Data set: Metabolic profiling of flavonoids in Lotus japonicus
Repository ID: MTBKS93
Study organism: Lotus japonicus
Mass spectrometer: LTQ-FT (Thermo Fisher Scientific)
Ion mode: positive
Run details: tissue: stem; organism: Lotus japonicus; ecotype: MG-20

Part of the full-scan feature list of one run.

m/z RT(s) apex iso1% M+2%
843.255 1887 5.2e4 45 -
1119.679 1889 3.6e4 - -
478.983 1889 1.6e4 - -
249.206 1890 3.0e4 - -
345.145 1891 4.9e4 - -
378.035 1892 5.8e4 - -
550.848 1892 1.8e4 38 -
249.206 1894 3.1e4 - -
345.146 1894 5.9e4 - -
1118.680 1897 1.6e4 - -
480.168 1897 3.8e4 - -
480.987 1898 2.8e4 - -
250.209 1900 3.6e4 - -
677.204 1900 1.6e4 - -
266.232 1900 3.7e4 16 -
557.197 1900 3.1e4 33 -
774.281 1901 2.2e4 43 -
672.249 1901 2.2e4 31 -
1101.655 1901 2.0e4 68 -
727.207 1901 1.7e4 - -
374.564 1905 1.3e4 - -
633.142 1908 2.7e4 - -
374.562 1908 1.4e4 63 -
376.038 1912 5.9e4 - -
378.035 1912 5.3e4 - -
249.206 1912 4.0e4 21 -
271.188 1912 2.2e4 - -
718.291 1913 2.0e4 44 -
679.223 1913 3.3e4 42 -
719.215 1913 1.4e4 - -
550.848 1914 1.9e4 - -
810.395 1915 6.0e4 - -
378.035 1915 5.5e4 - -
714.260 1915 4.7e4 37 -
380.032 1915 2.0e4 - -
379.038 1917 3.5e4 - -
799.228 1917 1.3e4 - -
266.232 1918 4.0e4 - -
271.188 1920 2.2e4 - -
266.232 1922 4.0e4 - -
380.034 1924 5.8e4 - -
551.342 1924 2.7e4 - -
249.206 1925 4.1e4 - -
271.188 1928 2.0e4 - -
378.035 1928 5.1e4 - -
475.172 1929 4.2e4 - -
480.983 1929 1.6e4 - -
757.218 1929 3.4e4 31 -
249.206 1930 3.7e4 - -
557.198 1930 2.4e4 - -
1101.655 1931 1.9e4 - -
377.042 1935 3.7e4 - -
249.206 1935 3.4e4 - -
376.038 1936 5.8e4 - -
363.155 1936 1.5e4 - -
379.038 1937 4.6e4 - -
475.218 1937 1.9e4 - -
540.947 1938 3.6e4 - -
550.848 1939 1.8e4 - -
266.232 1940 4.1e4 - -
480.168 1941 3.9e4 - -
249.206 1941 3.6e4 - -
1065.306 1941 1.6e4 54 -
1126.649 1941 4.3e4 - -
570.324 1944 1.4e4 - -
774.281 1945 1.5e4 - -
271.188 1947 2.0e4 - -
611.288 1948 1.8e4 - -
918.323 1950 6.2e4 44 13
249.206 1950 3.6e4 - -
844.286 1950 1.4e4 - -
304.641 1950 1.3e4 - -
609.268 1951 1.8e4 - -
378.035 1952 5.5e4 - -
923.278 1952 1.4e4 - -
810.397 1953 8.6e4 - -
480.985 1954 1.8e4 - -
271.188 1955 2.3e4 - -
784.265 1955 2.2e4 42 -
1102.659 1955 1.3e4 - -
642.239 1958 1.5e4 - -
610.271 1959 5.1e4 - -
380.032 1960 1.9e4 - -
249.206 1960 4.0e4 - -
814.276 1960 3.7e4 34 -
271.188 1961 2.3e4 - -
492.244 1961 1.3e4 - -
378.035 1962 5.4e4 - -
922.260 1963 2.1e4 - -
379.041 1964 3.5e4 - -
548.233 1964 4.4e4 25 -
266.232 1965 3.9e4 - -
513.196 1965 2.1e4 - -
550.848 1965 1.9e4 - -
553.189 1965 1.8e4 - -
531.207 1965 1.6e4 - -
586.249 1967 2.6e4 - -
380.032 1967 1.6e4 - -
816.292 1967 1.5e4 - -
249.206 1968 3.8e4 - -
266.232 1968 3.7e4 - -
562.843 1969 1.7e4 - -
550.848 1971 1.7e4 - -
266.232 1973 3.8e4 - -
914.256 1973 2.4e4 31 -
271.188 1974 2.2e4 - -
757.218 1975 1.5e4 - -
249.206 1976 4.0e4 - -
377.040 1978 4.0e4 - -
271.188 1978 2.2e4 - -
380.032 1978 1.9e4 - -
562.842 1979 1.6e4 - -
703.258 1979 1.4e4 - -
814.971 1980 2.2e4 - -
376.038 1980 6.1e4 - -
697.197 1980 2.1e4 - -
1139.601 1981 3.4e4 - -
596.156 1982 3.0e4 - -
298.084 1982 2.0e4 - -
1275.434 1983 1.4e4 99 -
812.991 1984 2.4e4 - -
1203.438 1984 3.0e4 - -
1243.242 1984 1.8e4 60 -
1227.279 1984 1.5e4 57 -
480.982 1985 2.0e4 - -
266.232 1985 3.8e4 16 -
249.206 1985 3.4e4 - -
1189.323 1985 2.9e4 44 -
1207.353 1985 2.4e4 37 -
633.121 1985 2.3e4 - -
605.654 1985 2.1e4 55 -
581.150 1985 1.9e4 - -
626.122 1985 1.5e4 - -
297.581 1986 4.7e4 10 -
596.157 1986 4.1e4 - -
911.218 1986 2.9e4 79 -
614.139 1986 2.6e4 80 -
1204.442 1986 2.0e4 47 -
1251.237 1986 1.8e4 48 59
376.038 1987 5.4e4 - -
1206.350 1987 3.3e4 - -
744.271 1987 2.3e4 53 -
703.085 1987 1.6e4 - -
622.125 1987 1.6e4 - -
709.234 1987 1.6e4 - -
697.161 1988 1.9e4 - -
598.173 1988 1.4e4 - -
378.035 1989 5.5e4 - -
564.171 1990 1.8e4 - -
679.118 1991 1.6e4 - -
249.206 1991 4.1e4 - -
642.239 1992 1.9e4 - -
376.038 1993 5.3e4 - -
1102.658 1993 1.5e4 - -
249.206 1995 3.6e4 - -
378.035 1996 5.9e4 - -
786.301 1996 1.5e4 - -
562.213 1996 1.4e4 - -
610.270 1997 6.0e4 - -
570.324 1997 2.4e4 - -
766.176 1997 2.2e4 - -
376.038 1998 5.9e4 - -
561.832 1999 2.9e4 - -
352.160 1999 2.7e4 - -
304.641 1999 1.5e4 38 -
357.117 2000 1.8e4 - -
550.848 2000 2.0e4 - -
249.206 2001 3.5e4 22 -
562.843 2001 1.5e4 - -
714.260 2001 1.5e4 - -
786.281 2003 4.2e4 50 -
266.232 2004 3.6e4 - -
266.232 2007 3.7e4 - -
304.641 2007 1.4e4 - -
271.188 2008 1.8e4 - -
380.034 2009 6.3e4 - -
1127.686 2009 1.8e4 - -
562.842 2009 1.4e4 - -
266.232 2010 3.9e4 - -
681.276 2011 1.5e4 - -
235.180 2011 1.3e4 - -
378.035 2012 6.0e4 - -
376.038 2013 5.9e4 - -
810.397 2014 8.9e4 - -
249.206 2015 4.2e4 - -
271.188 2015 2.5e4 - -
377.043 2016 4.1e4 - -
992.300 2018 1.3e4 - -
615.240 2018 1.3e4 - -
352.160 2019 1.8e4 - -
510.179 2021 2.2e4 - -
378.035 2022 5.3e4 - -
271.188 2023 2.3e4 - -
377.039 2024 4.5e4 - -
810.386 2026 7.4e4 - -
249.206 2027 4.3e4 - -
266.232 2027 3.8e4 - -
271.188 2027 2.5e4 16 -
786.302 2027 1.6e4 - -
703.085 2028 2.4e4 - -
